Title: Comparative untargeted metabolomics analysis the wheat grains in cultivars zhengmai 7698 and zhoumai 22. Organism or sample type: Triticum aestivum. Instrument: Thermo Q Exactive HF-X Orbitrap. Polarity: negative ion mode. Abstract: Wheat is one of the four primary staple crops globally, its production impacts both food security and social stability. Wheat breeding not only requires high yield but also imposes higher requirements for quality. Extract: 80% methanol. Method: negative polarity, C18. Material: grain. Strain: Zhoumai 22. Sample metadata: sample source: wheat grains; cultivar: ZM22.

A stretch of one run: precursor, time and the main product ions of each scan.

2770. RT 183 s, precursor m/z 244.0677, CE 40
216.075/84.3 217.890/74.4 217.917/100.0 244.070/55.5

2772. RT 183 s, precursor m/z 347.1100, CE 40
54.987/35.9 138.860/34.4 195.022/39.0 215.244/66.6 223.860/35.4 300.984/60.7 332.007/39.6 347.115/100.0

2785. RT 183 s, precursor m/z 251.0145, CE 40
137.023/15.0 166.154/11.5 183.012/11.5 183.029/37.8 194.926/12.3 216.786/100.0 251.018/23.1

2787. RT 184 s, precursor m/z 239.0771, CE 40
78.958/24.8 102.957/85.1 113.983/25.4 121.042/26.1 210.898/100.0 220.862/26.2

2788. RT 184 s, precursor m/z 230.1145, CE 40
63.991/28.2 82.029/40.2 98.024/39.9 99.925/100.0 100.040/35.3 102.056/79.8 116.072/54.2 181.899/89.4 183.955/43.7 184.952/92.8 185.927/63.7 186.023/80.8 217.748/34.0

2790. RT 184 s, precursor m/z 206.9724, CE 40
73.029/4.5 75.003/16.6 92.996/4.4 118.992/61.7 139.002/3.0 161.045/16.7 162.982/100.0 206.972/47.3

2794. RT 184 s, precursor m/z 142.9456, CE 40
62.373/93.8 65.394/100.0 69.351/80.1 76.729/92.6 107.151/78.7 141.415/96.1

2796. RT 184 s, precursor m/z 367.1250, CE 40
216.777/100.0 216.803/59.0 300.831/18.9 300.983/43.2 342.329/22.3 367.129/55.5

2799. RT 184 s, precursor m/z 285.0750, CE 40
53.887/37.9 84.299/42.0 84.751/35.6 90.431/40.0 134.687/40.8 139.195/36.2 142.526/45.8 161.185/36.6 216.348/44.2 221.555/100.0 221.576/53.2 230.352/44.5 259.792/39.4 270.501/37.2

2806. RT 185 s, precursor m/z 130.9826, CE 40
50.979/59.7 62.375/100.0 69.020/73.4 84.416/65.7 95.192/66.4 108.157/70.7 117.612/68.0

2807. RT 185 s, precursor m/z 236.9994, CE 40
115.004/31.3 120.995/50.4 132.991/16.0 152.997/15.7 215.866/100.0 237.002/14.0

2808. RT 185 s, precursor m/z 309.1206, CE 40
59.013/28.7 133.055/16.5 146.083/35.1 301.003/70.9 309.116/100.0

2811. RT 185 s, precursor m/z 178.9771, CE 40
59.013/6.7 71.013/5.1 89.023/4.2 90.997/40.7 92.995/3.3 134.987/100.0 150.953/9.5 178.979/35.9

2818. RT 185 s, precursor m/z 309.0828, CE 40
59.013/48.7 68.975/14.8 82.016/14.9 139.135/12.6 146.083/33.6 215.152/100.0 215.179/63.2 301.001/44.9 309.086/23.2

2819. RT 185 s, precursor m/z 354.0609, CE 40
59.957/55.0 167.043/50.5 213.815/53.3 215.165/100.0

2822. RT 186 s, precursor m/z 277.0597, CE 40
57.987/73.5 207.106/97.2 249.029/100.0 268.307/84.9

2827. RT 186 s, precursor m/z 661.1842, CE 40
66.003/16.9 74.924/15.2 76.971/20.8 191.910/17.0 217.132/100.0 217.158/37.1 235.077/21.9 300.988/34.7 379.664/17.1 532.115/21.4

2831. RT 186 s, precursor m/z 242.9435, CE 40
78.958/3.0 118.965/17.0 146.960/67.7 174.955/100.0

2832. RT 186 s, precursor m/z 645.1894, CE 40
64.018/65.4 71.013/95.0 105.914/65.4 113.025/80.5 300.979/100.0 371.909/74.5 381.010/83.5 594.346/78.7

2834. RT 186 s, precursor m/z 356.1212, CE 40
53.454/10.1 62.420/13.4 69.844/11.5 89.023/61.6 135.694/12.3 205.189/12.6 214.321/100.0 214.348/63.7 276.563/12.3 300.997/39.4

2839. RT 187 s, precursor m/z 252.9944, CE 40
55.004/63.1 159.029/64.4 206.993/78.8 217.101/100.0 236.018/80.0

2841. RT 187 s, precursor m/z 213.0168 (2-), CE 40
62.392/16.9 87.008/29.6 96.790/12.3 114.056/37.5 144.990/14.1 150.915/16.9 156.948/16.5 168.939/24.8 213.020/18.0 215.873/40.6 215.899/100.0 300.999/33.3 310.698/15.1 400.255/15.2

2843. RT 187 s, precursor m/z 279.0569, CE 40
62.395/12.1 110.169/12.2 145.577/11.1 165.016/12.7 215.562/100.0 215.587/19.4

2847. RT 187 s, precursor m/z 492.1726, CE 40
59.013/15.6 62.037/12.7 81.887/16.1 150.057/46.2 215.914/48.7 215.940/100.0 219.185/17.2 301.002/34.6 437.210/15.2 492.178/53.8

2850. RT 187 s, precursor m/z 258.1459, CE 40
51.073/29.8 183.914/73.7 211.951/78.4 219.847/64.6 221.845/100.0 244.835/43.0 258.149/85.9

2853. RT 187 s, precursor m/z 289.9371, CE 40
62.406/41.2 78.911/34.6 95.848/37.1 116.833/38.3 121.591/32.4 216.234/59.2 217.541/36.4 221.543/37.0 221.566/100.0 229.440/33.8 261.893/42.4

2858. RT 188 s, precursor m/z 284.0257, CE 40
98.956/45.7 114.952/59.5 142.947/59.0 255.232/19.6 256.035/100.0

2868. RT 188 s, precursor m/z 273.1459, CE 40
61.044/5.8 74.023/5.7 144.189/6.2 184.062/11.2 214.160/100.0 227.067/39.7

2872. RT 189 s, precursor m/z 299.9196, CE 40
92.050/9.2 214.925/100.0 272.148/8.2

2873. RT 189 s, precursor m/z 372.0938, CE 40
73.879/45.3 122.024/55.6 214.930/100.0 238.929/48.6 323.174/60.9 353.135/48.8 372.097/65.0

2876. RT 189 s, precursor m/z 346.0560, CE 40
78.958/100.0 96.969/18.7 176.155/18.2 215.262/36.9 217.980/17.7 300.997/23.3 330.218/17.4

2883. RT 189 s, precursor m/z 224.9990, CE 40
59.013/43.6 71.013/38.0 89.023/100.0 120.990/20.7 127.067/20.5 153.057/40.4 179.057/71.4 225.001/45.0

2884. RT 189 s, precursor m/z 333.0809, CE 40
89.025/12.1 112.986/18.3 152.896/12.2 217.172/100.0 218.859/11.6 265.095/18.2 287.077/22.3 300.988/26.8

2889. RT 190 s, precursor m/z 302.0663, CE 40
78.072/31.4 78.959/41.9 82.102/32.6 85.067/31.2 114.903/32.9 154.127/32.2 242.083/100.0 302.068/71.9

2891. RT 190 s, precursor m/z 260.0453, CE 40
99.969/10.6 121.895/10.6 130.086/60.4 175.877/11.7 221.844/14.4 230.037/32.8 232.054/29.8 260.045/100.0

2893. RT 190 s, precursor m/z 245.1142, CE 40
71.013/45.2 74.104/34.2 78.958/45.8 116.072/46.2 129.103/74.5 152.996/55.3 245.116/100.0

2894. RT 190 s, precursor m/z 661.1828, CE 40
58.871/11.7 74.476/12.0 104.061/15.0 120.919/12.0 153.502/12.7 217.533/100.0 300.989/30.1

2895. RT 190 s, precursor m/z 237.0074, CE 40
96.961/23.9 103.920/30.2 115.003/64.0 120.997/100.0 132.991/73.4 152.998/59.6 237.003/36.5

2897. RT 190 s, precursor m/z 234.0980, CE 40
51.065/23.8 101.925/22.7 144.891/20.7 158.083/30.2 234.101/100.0

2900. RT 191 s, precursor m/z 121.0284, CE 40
57.757/6.0 62.374/9.3 75.424/7.5 92.066/6.5 112.959/7.8 121.028/100.0

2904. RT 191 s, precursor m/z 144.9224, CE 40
51.050/76.4 57.957/87.6 62.374/100.0 62.454/74.4 77.430/67.9 78.529/73.1 82.862/77.7 107.979/80.2

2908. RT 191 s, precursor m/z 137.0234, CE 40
51.125/47.2 62.413/100.0 76.059/53.0 122.360/53.5

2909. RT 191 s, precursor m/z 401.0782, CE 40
53.004/27.6 71.013/31.5 135.032/100.0 139.094/26.7 158.947/30.0 170.997/26.2 179.862/30.1 265.192/31.2 301.000/57.0 401.083/95.9

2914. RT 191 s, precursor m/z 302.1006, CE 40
64.004/23.7 78.958/24.4 97.082/21.3 217.154/67.4 217.180/100.0 242.082/47.7 300.330/24.8

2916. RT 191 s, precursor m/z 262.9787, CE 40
111.008/30.6 151.074/16.7 177.866/20.2 194.992/26.4 197.862/18.6 217.001/100.0

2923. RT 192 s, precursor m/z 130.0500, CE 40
62.392/100.0 69.345/78.0 81.852/77.4 104.731/83.0 109.405/82.6 111.901/80.2 119.301/86.8

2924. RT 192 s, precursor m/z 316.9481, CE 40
89.023/21.1 107.100/18.0 112.984/100.0 218.849/75.3 300.998/24.8

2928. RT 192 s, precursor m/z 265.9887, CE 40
59.013/4.4 71.013/3.3 130.087/3.9 133.016/8.5 134.046/100.0 150.041/27.9 198.076/4.3 216.749/4.4 216.796/4.4 219.848/10.8 219.984/6.6 237.996/3.5 244.096/3.8 259.244/3.3

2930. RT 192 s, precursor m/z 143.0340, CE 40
51.236/72.6 62.382/100.0 70.792/66.1 75.289/69.8 86.017/66.8 96.339/61.3 107.643/65.1 108.784/67.0 121.967/67.2 124.628/64.7

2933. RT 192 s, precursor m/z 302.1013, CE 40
85.969/35.1 242.082/100.0

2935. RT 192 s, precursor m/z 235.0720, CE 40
80.062/62.2 93.130/71.0 130.995/100.0 148.040/99.6 188.884/76.5 235.075/98.3

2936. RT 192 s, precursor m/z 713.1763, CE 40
59.895/18.9 217.827/29.0 217.852/100.0 301.000/34.5

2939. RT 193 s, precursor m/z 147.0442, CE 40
54.426/92.1 77.728/100.0 90.677/84.2 100.104/89.8 110.732/94.7 144.870/91.2

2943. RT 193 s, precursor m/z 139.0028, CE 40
54.205/82.4 62.356/100.0 62.359/75.0 98.706/71.6

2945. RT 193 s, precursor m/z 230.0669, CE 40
72.045/22.3 76.106/29.5 82.029/31.3 96.959/36.0 98.024/47.8 99.925/65.0 102.056/52.7 181.899/76.2 184.877/33.0 185.927/69.2 186.023/65.5 212.057/27.8 230.069/100.0

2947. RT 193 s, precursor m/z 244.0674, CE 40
68.066/17.3 115.837/17.7 130.088/20.9 158.939/19.2 181.002/20.7 216.075/85.0 244.067/100.0

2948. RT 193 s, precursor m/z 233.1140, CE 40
61.993/15.2 96.960/19.0 96.969/32.1 123.090/18.1 136.932/31.2 158.937/21.5 164.928/63.6 186.950/29.1 214.913/100.0 218.011/76.8 218.037/33.9

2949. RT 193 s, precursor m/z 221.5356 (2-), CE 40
51.719/15.6 58.029/15.3 59.013/29.4 78.659/15.8 84.458/14.6 85.029/20.2 111.348/15.7 128.405/15.2 154.124/13.8 174.920/50.9 192.929/100.0 202.914/16.7 218.022/26.3 300.977/15.8

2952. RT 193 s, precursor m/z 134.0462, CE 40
55.975/43.4 57.252/40.3 98.684/44.7 134.047/100.0

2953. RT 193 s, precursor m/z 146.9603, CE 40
50.577/67.3 52.916/65.0 62.444/100.0 62.448/85.7 66.030/83.3 86.172/73.2 108.000/66.1 120.578/71.1

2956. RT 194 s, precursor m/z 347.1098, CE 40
68.920/53.8 74.035/51.9 167.078/59.2 172.062/100.0 301.005/77.3

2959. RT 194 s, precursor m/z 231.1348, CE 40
59.013/3.8 86.008/3.6 94.994/3.9 138.945/5.9 140.960/40.2 156.955/37.8 184.950/100.0 187.020/5.3 211.002/7.2 216.765/31.2 231.138/9.3

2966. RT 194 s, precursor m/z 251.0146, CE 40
80.933/13.0 114.132/19.4 121.027/18.6 183.027/74.1 193.230/17.8 194.927/15.0 215.135/68.3 215.162/100.0

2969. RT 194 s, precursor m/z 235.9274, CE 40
103.919/46.0 115.003/59.0 120.996/100.0 125.095/46.6 130.884/42.5 152.997/90.8

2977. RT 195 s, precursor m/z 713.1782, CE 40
76.902/13.3 79.967/12.6 101.853/11.1 145.929/11.9 217.274/100.0 239.140/12.5 300.989/29.2 344.234/14.6

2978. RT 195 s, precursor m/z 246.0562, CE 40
158.077/98.3 194.872/55.5 202.066/100.0 217.253/52.9

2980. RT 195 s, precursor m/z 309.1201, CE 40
59.013/21.6 146.082/17.6 176.138/12.9 216.951/66.9 216.976/32.9 300.982/25.3 309.117/100.0

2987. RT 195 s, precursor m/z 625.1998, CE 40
51.114/12.6 51.402/13.5 62.375/23.3 85.112/17.2 217.592/100.0 300.986/32.5 322.856/15.0

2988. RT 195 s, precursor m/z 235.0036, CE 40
87.066/46.6 127.089/48.1 127.897/47.8 130.994/61.8 135.936/51.2 148.040/100.0

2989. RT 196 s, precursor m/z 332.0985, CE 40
73.064/100.0 79.031/77.1 101.874/69.7 288.705/85.2

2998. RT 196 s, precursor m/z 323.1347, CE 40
59.013/80.2 62.966/47.2 68.894/41.0 78.958/61.2 83.969/45.4 176.021/42.4 301.001/100.0 308.061/46.3

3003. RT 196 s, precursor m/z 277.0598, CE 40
107.142/61.8 144.897/63.3 187.026/100.0 243.243/64.9

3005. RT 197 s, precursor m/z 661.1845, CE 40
85.004/78.2 141.873/100.0 224.271/88.7 284.161/86.5 307.264/92.6

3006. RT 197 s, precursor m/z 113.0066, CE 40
62.378/100.0 86.032/51.1 94.089/54.5 100.131/54.3 107.527/69.4

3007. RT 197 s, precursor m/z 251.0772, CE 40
90.091/13.3 97.893/15.2 110.968/12.4 134.047/14.1 137.022/15.1 183.026/88.7 194.927/13.4 215.985/30.5 216.011/100.0

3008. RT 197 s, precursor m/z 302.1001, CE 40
78.959/69.3 214.986/58.6 242.082/100.0 262.178/61.9 264.054/61.5 279.726/69.8

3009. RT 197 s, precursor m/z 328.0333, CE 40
146.963/52.8 260.047/100.0 300.998/95.8 312.137/58.4 317.022/52.6

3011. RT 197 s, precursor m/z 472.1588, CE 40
53.909/48.5 208.796/49.1 213.913/88.4 213.963/100.0 238.993/42.9 379.289/49.2

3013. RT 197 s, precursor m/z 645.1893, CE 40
59.013/38.5 71.013/31.4 85.029/37.1 113.024/33.6 196.114/20.8 223.011/19.5 300.976/22.7 301.007/29.8 570.901/18.0 603.784/19.7 645.190/100.0

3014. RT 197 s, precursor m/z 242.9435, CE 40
53.037/3.1 78.958/4.3 118.966/14.6 146.960/77.6 174.955/100.0

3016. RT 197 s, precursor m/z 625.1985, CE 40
87.041/70.5 190.907/64.2 252.234/88.1 300.977/77.0 301.013/100.0

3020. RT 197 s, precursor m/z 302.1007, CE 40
88.949/13.1 134.048/23.4 217.746/100.0 242.083/24.9 294.968/13.7

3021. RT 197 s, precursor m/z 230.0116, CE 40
72.045/28.0 96.960/30.4 98.025/38.3 99.925/55.4 102.056/38.4 159.977/32.0 181.899/73.8 183.957/26.6 184.878/30.3 185.928/28.2 186.024/100.0 193.073/36.0 204.034/43.2 212.059/43.1

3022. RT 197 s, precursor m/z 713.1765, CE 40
57.080/32.3 286.202/35.1 300.991/100.0 449.541/32.0 558.155/37.7 618.247/36.1 688.942/38.6

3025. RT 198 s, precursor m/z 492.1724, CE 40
102.016/55.2 150.057/65.3 300.979/100.0 382.652/54.0 416.790/60.5 474.166/88.8

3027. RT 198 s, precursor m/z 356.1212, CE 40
79.103/10.7 89.023/67.9 215.872/14.6 215.898/100.0 301.008/21.9 305.940/10.7 321.764/13.6

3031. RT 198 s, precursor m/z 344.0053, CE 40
186.023/32.1 217.047/70.2 217.073/100.0 276.021/21.5 300.977/35.0

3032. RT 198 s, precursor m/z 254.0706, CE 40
106.000/13.7 120.072/15.7 124.007/17.1 217.022/16.1 217.077/12.3 254.070/100.0

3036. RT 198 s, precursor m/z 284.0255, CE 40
98.956/32.8 114.951/37.9 142.947/56.5 150.981/13.9 238.020/15.2 256.029/100.0

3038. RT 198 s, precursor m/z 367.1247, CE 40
95.946/38.5 136.890/48.2 234.246/51.4 367.128/100.0

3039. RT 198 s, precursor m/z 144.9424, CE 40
60.474/68.5 62.407/53.6 62.410/100.0 72.986/60.9 77.353/62.0 124.602/61.8 132.909/60.8 134.880/54.9
